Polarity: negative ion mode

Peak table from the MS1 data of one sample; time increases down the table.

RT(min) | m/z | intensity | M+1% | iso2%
17.23 | 701.524 | 3.3e1 | - | -
17.23 | 1062.792 | 2.3e1 | - | -
17.23 | 263.168 | 2.2e1 | - | -
17.23 | 483.338 | 1.8e1 | - | -
17.24 | 1132.857 | 4.8e1 | - | -
17.24 | 1146.861 | 4.2e1 | - | -
17.24 | 1154.846 | 3.5e1 | - | -
17.24 | 1267.897 | 3.4e1 | - | -
17.24 | 495.326 | 3.2e1 | - | -
17.24 | 1192.842 | 2.0e1 | - | -
17.24 | 1229.832 | 1.8e1 | - | -
17.25 | 1132.833 | 5.2e1 | - | -
17.25 | 1226.906 | 4.5e1 | - | -
17.25 | 984.807 | 4.0e1 | - | -
17.25 | 832.615 | 4.0e1 | - | -
17.25 | 1019.778 | 3.8e1 | - | -
17.25 | 1047.765 | 3.8e1 | - | -
17.25 | 1173.837 | 3.4e1 | - | -
17.25 | 1337.988 | 3.3e1 | - | -
17.25 | 1156.826 | 2.9e1 | - | -
17.25 | 628.455 | 2.1e1 | - | -
17.26 | 1118.853 | 4.7e1 | - | -
17.26 | 967.784 | 4.3e1 | - | -
17.26 | 1066.801 | 4.0e1 | - | -
17.26 | 1441.031 | 3.0e1 | - | -
17.26 | 1171.804 | 2.9e1 | - | -
17.26 | 1009.772 | 2.8e1 | - | -
17.26 | 1439.018 | 2.0e1 | - | -
17.27 | 1104.848 | 6.2e1 | - | -
17.27 | 136.897 | 3.3e1 | - | -
17.28 | 1090.823 | 6.9e1 | - | -
17.28 | 925.703 | 4.7e1 | - | -
17.28 | 831.605 | 4.0e1 | - | -
17.28 | 1175.877 | 3.6e1 | - | -
17.28 | 725.552 | 3.1e1 | - | -
17.28 | 1138.872 | 5.7e1 | - | -
17.28 | 981.792 | 5.4e1 | - | -
17.28 | 1205.813 | 4.4e1 | - | -
17.28 | 1115.844 | 4.0e1 | - | -
17.28 | 1211.896 | 3.9e1 | - | -
17.28 | 900.691 | 3.5e1 | - | -
17.28 | 1179.872 | 3.1e1 | - | -
17.28 | 1295.950 | 2.4e1 | - | -
17.29 | 923.705 | 5.7e1 | - | -
17.29 | 1125.839 | 4.3e1 | - | -
17.29 | 571.381 | 3.8e1 | - | -
17.29 | 847.641 | 3.1e1 | 81 | -
17.29 | 941.714 | 3.0e1 | - | -
17.29 | 776.565 | 2.7e1 | - | -
17.30 | 769.457 | 6.0e1 | - | -
17.30 | 704.480 | 3.7e1 | - | -
17.30 | 1183.825 | 3.7e1 | - | -
17.30 | 1440.046 | 3.3e1 | - | -
17.30 | 713.181 | 2.4e1 | - | -
17.30 | 123.908 | 2.0e1 | - | -
17.30 | 102.934 | 1.6e1 | - | -
17.31 | 1141.830 | 6.7e1 | - | -
17.31 | 144.929 | 4.5e1 | - | -
17.32 | 1117.836 | 6.5e1 | - | -
17.32 | 1162.881 | 5.9e1 | - | -
17.32 | 1055.752 | 5.2e1 | - | -
17.32 | 845.627 | 3.6e1 | - | -
17.32 | 529.452 | 3.1e1 | - | -
17.32 | 907.688 | 2.2e1 | - | -
17.33 | 1239.899 | 5.5e1 | - | -
17.33 | 1176.853 | 3.9e1 | - | -
17.33 | 781.595 | 2.9e1 | - | -
17.33 | 1086.814 | 2.4e1 | - | -
17.33 | 933.720 | 2.4e1 | - | -
17.34 | 1118.865 | 5.4e1 | - | -
17.34 | 770.469 | 4.2e1 | - | -
17.34 | 691.531 | 3.9e1 | - | -
17.34 | 978.731 | 2.4e1 | - | -
17.34 | 859.598 | 4.9e1 | - | -
17.34 | 996.772 | 4.7e1 | - | -
17.34 | 873.692 | 4.7e1 | - | -
17.34 | 1180.838 | 4.6e1 | - | -
17.34 | 1101.824 | 4.3e1 | - | -
17.34 | 759.611 | 4.3e1 | - | -
17.34 | 1253.891 | 4.2e1 | - | -
17.34 | 883.691 | 3.6e1 | - | -
17.34 | 924.727 | 3.4e1 | - | -
17.34 | 764.577 | 3.3e1 | - | -
17.34 | 1116.807 | 2.8e1 | - | -
17.34 | 1037.817 | 2.7e1 | - | -
17.34 | 1009.803 | 2.4e1 | - | -
17.35 | 984.777 | 4.9e1 | - | -
17.35 | 701.515 | 4.6e1 | - | -
17.35 | 199.856 | 4.3e1 | - | -
17.35 | 943.735 | 3.8e1 | - | -
17.35 | 1206.822 | 3.7e1 | - | -
17.35 | 957.697 | 3.2e1 | - | -
17.35 | 820.575 | 2.8e1 | - | -
17.35 | 1097.810 | 2.4e1 | - | -
17.35 | 577.464 | 1.8e1 | - | -
17.36 | 528.458 | 7.3e1 | - | -
17.36 | 1138.859 | 5.9e1 | - | -
17.36 | 845.604 | 5.8e1 | - | -
17.36 | 700.512 | 5.2e1 | - | -
17.36 | 655.486 | 5.2e1 | - | -
17.36 | 1142.823 | 4.7e1 | - | -
17.36 | 136.895 | 3.4e1 | - | -
17.36 | 1020.744 | 2.8e1 | - | -
17.36 | 1281.965 | 2.7e1 | - | -
17.36 | 872.686 | 2.5e1 | - | -
17.36 | 1282.903 | 2.3e1 | - | -
17.37 | 1197.904 | 5.6e1 | - | -
17.37 | 1094.847 | 5.1e1 | - | -
17.37 | 485.290 | 4.1e1 | - | -
17.37 | 875.673 | 2.7e1 | - | -
17.37 | 849.644 | 2.0e1 | - | -
17.38 | 1131.852 | 6.7e1 | - | -
17.38 | 899.679 | 5.9e1 | - | -
17.38 | 773.601 | 5.0e1 | - | -
17.38 | 529.438 | 3.8e1 | - | -
17.38 | 982.787 | 3.5e1 | - | -
17.38 | 495.341 | 3.2e1 | - | -
17.38 | 1178.860 | 3.1e1 | - | -
17.38 | 1015.828 | 2.9e1 | - | -
17.38 | 935.688 | 2.8e1 | - | -
17.38 | 712.528 | 2.2e1 | - | -
17.39 | 1127.848 | 7.3e1 | - | -
17.39 | 685.509 | 7.1e1 | - | -
17.39 | 1050.793 | 7.0e1 | - | -
17.39 | 909.741 | 5.5e1 | - | -
17.39 | 1014.802 | 5.4e1 | - | -
17.39 | 1158.818 | 3.5e1 | - | -
17.39 | 925.218 | 3.5e1 | - | -
17.39 | 1227.878 | 3.4e1 | - | -
17.39 | 577.450 | 3.3e1 | - | -
17.39 | 1019.756 | 3.3e1 | - | -
17.39 | 848.623 | 2.3e1 | - | -
17.39 | 1243.904 | 1.8e1 | - | -
17.39 | 1143.842 | 6.1e1 | - | -
17.39 | 585.398 | 5.5e1 | - | -
17.39 | 967.790 | 5.4e1 | - | -
17.39 | 1253.917 | 3.8e1 | - | -
17.39 | 1087.834 | 3.6e1 | - | -
17.39 | 924.701 | 3.1e1 | - | -
17.39 | 1212.886 | 3.1e1 | - | -
17.39 | 1209.898 | 2.8e1 | - | -
17.39 | 1269.901 | 2.7e1 | - | -
17.40 | 829.608 | 6.7e1 | - | -
17.40 | 995.788 | 5.8e1 | - | -
17.40 | 1142.853 | 5.7e1 | - | -
17.40 | 1225.906 | 5.3e1 | - | -
17.40 | 931.700 | 5.1e1 | - | -
17.40 | 889.691 | 5.1e1 | - | -
17.40 | 1055.756 | 4.4e1 | - | -
17.40 | 900.688 | 4.2e1 | - | -
17.40 | 910.732 | 4.1e1 | - | -
17.40 | 871.685 | 3.1e1 | - | -
17.40 | 1221.807 | 2.9e1 | - | -
17.40 | 1297.938 | 2.6e1 | - | -
17.40 | 628.442 | 2.5e1 | - | -
17.40 | 1168.848 | 2.2e1 | - | -
17.40 | 1075.826 | 2.0e1 | - | -
17.40 | 263.170 | 2.0e1 | - | -
17.41 | 980.782 | 6.9e1 | - | -
17.41 | 1225.881 | 6.1e1 | - | -
17.41 | 881.719 | 5.7e1 | - | -
17.41 | 1145.847 | 5.7e1 | - | -
17.41 | 830.631 | 4.5e1 | - | -
17.41 | 764.595 | 4.1e1 | - | -
17.41 | 759.595 | 4.0e1 | - | -
17.41 | 691.545 | 3.6e1 | - | -
17.41 | 1130.850 | 3.5e1 | - | -
17.41 | 883.705 | 3.5e1 | - | -
17.41 | 886.685 | 3.4e1 | - | -
17.41 | 1339.012 | 2.8e1 | - | -
17.41 | 949.722 | 1.8e1 | - | -
17.42 | 643.437 | 4.9e1 | - | -
17.42 | 984.793 | 4.7e1 | - | -
17.42 | 1052.789 | 3.3e1 | - | -
17.42 | 1021.758 | 3.3e1 | - | -
17.42 | 927.715 | 3.3e1 | - | -
17.42 | 1081.811 | 3.0e1 | - | -
17.42 | 874.683 | 2.8e1 | - | -
17.43 | 1180.861 | 7.1e1 | - | -
17.43 | 1141.842 | 6.7e1 | - | -
17.43 | 1162.879 | 5.9e1 | - | -
17.43 | 801.598 | 4.9e1 | - | -
17.43 | 1056.770 | 4.5e1 | - | -
17.43 | 986.804 | 3.4e1 | - | -
17.43 | 1113.824 | 3.2e1 | - | -
17.43 | 199.858 | 3.2e1 | - | -
17.43 | 890.686 | 2.9e1 | - | -
17.43 | 1060.760 | 2.2e1 | - | -
17.43 | 1086.802 | 2.2e1 | - | -
17.44 | 1177.871 | 4.5e1 | - | -
17.44 | 1019.792 | 3.8e1 | - | -
17.45 | 996.776 | 4.7e1 | - | -
17.45 | 1165.859 | 3.5e1 | - | -
17.45 | 944.694 | 3.1e1 | - | -
17.45 | 953.760 | 3.0e1 | - | -
17.45 | 1220.765 | 2.3e1 | - | -
17.45 | 1079.816 | 5.5e1 | - | -
17.45 | 930.714 | 5.2e1 | - | -
17.45 | 1176.881 | 3.5e1 | - | -
17.45 | 1351.989 | 3.4e1 | - | -
17.45 | 926.703 | 3.4e1 | - | -
17.45 | 1457.040 | 2.7e1 | - | -
17.45 | 1003.762 | 2.7e1 | - | -
17.45 | 1442.046 | 2.4e1 | - | -
17.45 | 791.607 | 2.3e1 | - | -
17.45 | 702.509 | 1.6e1 | - | -
17.46 | 806.626 | 6.6e1 | 65 | -
17.46 | 627.457 | 4.5e1 | - | -
17.46 | 1296.954 | 1.9e1 | - | -
17.47 | 467.340 | 6.7e1 | - | -
17.47 | 1241.902 | 3.7e1 | - | -
17.47 | 925.234 | 3.5e1 | - | -
17.47 | 1297.906 | 2.3e1 | - | -
17.47 | 123.907 | 1.8e1 | - | -
17.48 | 1151.853 | 5.6e1 | - | -
17.48 | 985.794 | 5.5e1 | - | -
17.48 | 136.897 | 2.9e1 | - | -
17.48 | 263.169 | 2.3e1 | - | -
17.48 | 691.541 | 2.1e1 | - | -
17.49 | 919.683 | 5.7e1 | 71 | -
17.49 | 1129.841 | 5.2e1 | - | -
17.49 | 881.738 | 4.6e1 | - | -
17.49 | 886.672 | 3.7e1 | - | -
17.49 | 968.797 | 2.3e1 | - | -
17.50 | 1013.804 | 6.5e1 | 74 | -
17.50 | 144.927 | 4.6e1 | - | -
17.50 | 199.855 | 4.1e1 | - | -
17.50 | 1170.824 | 3.3e1 | - | -
17.50 | 1255.918 | 2.9e1 | - | -
17.50 | 1050.781 | 6.5e1 | - | -
17.50 | 1132.857 | 5.5e1 | - | -
17.50 | 1001.805 | 4.7e1 | - | -
17.50 | 911.716 | 4.1e1 | - | -
17.50 | 1025.783 | 2.8e1 | - | -
17.50 | 1023.778 | 2.5e1 | - | -
17.50 | 1438.989 | 2.0e1 | - | -
17.51 | 1138.852 | 5.8e1 | - | -
17.51 | 1019.775 | 4.4e1 | - | -
17.51 | 136.894 | 4.2e1 | - | -
17.51 | 775.570 | 3.8e1 | - | -
17.51 | 831.638 | 3.7e1 | - | -
17.51 | 1206.818 | 3.3e1 | - | -
17.51 | 944.718 | 3.0e1 | - | -
17.51 | 713.189 | 2.4e1 | - | -
17.52 | 1142.826 | 5.5e1 | - | -
17.52 | 1225.896 | 5.3e1 | - | -
17.52 | 1219.812 | 3.3e1 | 93 | -
17.52 | 1173.837 | 2.7e1 | - | -
17.52 | 1295.940 | 2.2e1 | - | -
17.53 | 1131.860 | 6.5e1 | - | -
17.53 | 900.681 | 5.5e1 | - | -
17.53 | 1153.850 | 4.7e1 | - | -
17.53 | 1048.791 | 4.5e1 | - | -
17.53 | 781.599 | 3.7e1 | - | -
17.53 | 1268.903 | 3.1e1 | 110 | -
17.53 | 941.717 | 2.8e1 | - | -
17.53 | 599.410 | 2.5e1 | - | -
17.53 | 877.680 | 1.9e1 | - | -
17.54 | 806.636 | 6.3e1 | - | -
17.54 | 1198.913 | 5.5e1 | - | -
17.54 | 1151.846 | 5.3e1 | - | -
17.54 | 480.322 | 3.7e1 | - | -
17.54 | 712.515 | 3.3e1 | - | -
17.55 | 859.615 | 6.4e1 | - | -
17.55 | 1169.845 | 5.3e1 | - | -
17.55 | 1226.890 | 4.9e1 | - | -
17.55 | 1155.835 | 3.8e1 | - | -
17.55 | 1175.873 | 3.6e1 | - | -
17.55 | 895.712 | 2.6e1 | - | -
17.56 | 1145.858 | 5.7e1 | - | -
17.56 | 1052.791 | 3.0e1 | - | -
17.56 | 747.611 | 1.8e1 | - | -
17.56 | 1066.774 | 5.2e1 | - | -
17.56 | 903.683 | 5.0e1 | - | -
17.56 | 984.778 | 4.0e1 | - | -
17.56 | 453.352 | 3.3e1 | - | -
17.56 | 1353.045 | 3.0e1 | - | -
17.56 | 820.573 | 2.1e1 | - | -
17.57 | 971.774 | 3.5e1 | - | -
17.58 | 909.727 | 5.2e1 | - | -
17.58 | 957.740 | 3.9e1 | - | -
17.58 | 1139.847 | 3.6e1 | - | -
17.58 | 1352.017 | 2.7e1 | - | -
17.58 | 1075.785 | 2.6e1 | - | -
17.58 | 1224.871 | 2.6e1 | - | -
17.58 | 987.804 | 2.3e1 | - | -
17.59 | 1001.812 | 5.9e1 | - | -
17.59 | 1157.830 | 5.3e1 | 87 | -
17.59 | 781.617 | 4.9e1 | - | -
17.59 | 1005.775 | 4.0e1 | - | -
17.59 | 481.342 | 3.6e1 | - | -
17.60 | 1131.845 | 6.6e1 | - | -
17.60 | 212.837 | 5.1e1 | - | -
17.60 | 1019.763 | 3.6e1 | 102 | -
17.61 | 212.843 | 7.3e1 | - | -
17.61 | 467.347 | 5.3e1 | - | -
17.61 | 294.805 | 4.2e1 | - | -
17.61 | 939.696 | 3.5e1 | - | -
17.61 | 914.689 | 3.1e1 | - | -
17.61 | 1071.765 | 2.9e1 | - | -
17.61 | 912.727 | 2.9e1 | - | -
17.61 | 132.930 | 2.4e1 | - | -
17.61 | 214.839 | 7.1e1 | - | -
17.61 | 485.284 | 5.5e1 | - | -
17.61 | 125.903 | 5.0e1 | - | -
17.61 | 991.762 | 4.5e1 | 50 | -
17.61 | 565.269 | 2.4e1 | - | -
17.62 | 985.802 | 7.3e1 | - | -
17.62 | 1239.878 | 4.7e1 | - | -
17.62 | 130.934 | 4.5e1 | - | -
17.63 | 769.419 | 6.8e1 | - | -
17.63 | 1163.852 | 6.7e1 | - | -
17.63 | 123.907 | 6.0e1 | - | -
17.63 | 930.720 | 5.7e1 | - | -
17.63 | 817.533 | 4.7e1 | - | -
17.63 | 1047.777 | 4.6e1 | - | -
17.63 | 1170.830 | 3.7e1 | - | -
17.63 | 1442.040 | 2.8e1 | - | -
17.63 | 907.696 | 2.5e1 | - | -
17.64 | 899.682 | 7.0e1 | - | -
17.64 | 918.686 | 6.8e1 | - | -
17.64 | 1094.848 | 5.9e1 | - | -
17.64 | 1115.839 | 4.7e1 | 78 | -
17.64 | 1175.874 | 4.1e1 | - | -
17.64 | 924.733 | 3.8e1 | - | -
17.64 | 1029.780 | 3.3e1 | - | -
17.64 | 1073.777 | 2.1e1 | - | -
17.64 | 1251.832 | 1.7e1 | - | -
17.65 | 713.520 | 6.8e1 | - | -
17.65 | 859.610 | 5.9e1 | - | -
17.65 | 911.709 | 5.3e1 | - | -
17.65 | 1101.851 | 4.8e1 | - | -
17.65 | 882.720 | 4.6e1 | - | -
17.65 | 1159.843 | 4.1e1 | - | -
17.65 | 932.673 | 3.6e1 | - | -
17.65 | 785.453 | 3.4e1 | - | -
17.65 | 125.934 | 3.4e1 | - | -
17.65 | 846.637 | 3.3e1 | - | -
17.65 | 1255.929 | 3.1e1 | - | -
17.65 | 789.545 | 2.7e1 | - | -
17.65 | 667.516 | 2.3e1 | - | -
17.65 | 768.415 | 2.0e1 | - | -
17.66 | 1118.847 | 6.5e1 | - | -
17.66 | 993.771 | 6.2e1 | 61 | -
17.66 | 781.634 | 6.0e1 | 56 | -
17.66 | 951.760 | 5.6e1 | - | -
17.66 | 807.650 | 4.5e1 | - | -
17.66 | 986.807 | 4.4e1 | - | -
17.66 | 799.600 | 4.2e1 | - | -
17.67 | 437.350 | 7.0e1 | - | -
17.67 | 945.700 | 3.3e1 | - | -
17.67 | 1178.859 | 3.2e1 | - | -
17.67 | 1217.818 | 2.8e1 | - | -
17.67 | 968.787 | 2.2e1 | - | -
17.67 | 1012.796 | 5.7e1 | - | -
17.67 | 996.795 | 5.2e1 | - | -
17.67 | 759.612 | 4.5e1 | - | -
17.67 | 1087.814 | 3.8e1 | - | -
17.67 | 1021.786 | 3.6e1 | - | -
17.67 | 1165.803 | 3.5e1 | - | -
17.67 | 125.930 | 3.0e1 | - | -
17.68 | 873.655 | 6.1e1 | - | -
17.68 | 763.582 | 5.6e1 | - | -
17.68 | 1144.842 | 5.1e1 | - | -
17.68 | 1176.860 | 4.7e1 | - | -
17.68 | 968.805 | 2.1e1 | - | -
17.69 | 985.787 | 7.0e1 | - | -
17.69 | 1117.852 | 6.9e1 | - | -
17.69 | 806.632 | 6.0e1 | - | -
17.69 | 944.730 | 5.1e1 | - | -
17.69 | 1239.897 | 4.8e1 | - | -
17.69 | 1441.042 | 4.4e1 | - | -
17.69 | 1212.866 | 3.0e1 | - | -
17.69 | 905.709 | 2.8e1 | - | -
17.69 | 1061.778 | 2.7e1 | - | -
17.69 | 1183.869 | 2.0e1 | - | -
17.70 | 1167.836 | 4.0e1 | - | -
17.70 | 782.620 | 3.8e1 | - | -
17.70 | 571.398 | 3.1e1 | - | -
17.70 | 1234.835 | 2.8e1 | - | -
17.71 | 1056.762 | 4.7e1 | - | -
17.71 | 927.703 | 4.2e1 | - | -
17.71 | 144.929 | 3.8e1 | - | -
17.71 | 1085.793 | 3.1e1 | - | -
17.71 | 1223.855 | 3.0e1 | - | -
17.72 | 807.626 | 5.1e1 | - | -
17.72 | 144.925 | 4.5e1 | - | -
17.72 | 913.707 | 4.2e1 | - | -
17.72 | 721.483 | 3.7e1 | - | -
17.72 | 1170.840 | 3.1e1 | - | -
17.72 | 945.745 | 2.8e1 | - | -
17.72 | 918.686 | 7.1e1 | - | -
17.72 | 1144.850 | 6.1e1 | 94 | -
17.72 | 1094.846 | 5.9e1 | - | -
17.72 | 1101.836 | 5.5e1 | 67 | -
17.72 | 1047.778 | 5.2e1 | - | -
17.72 | 995.782 | 5.0e1 | - | -
17.72 | 701.513 | 4.3e1 | - | -
17.72 | 952.770 | 4.1e1 | - | -
17.72 | 933.706 | 3.3e1 | - | -
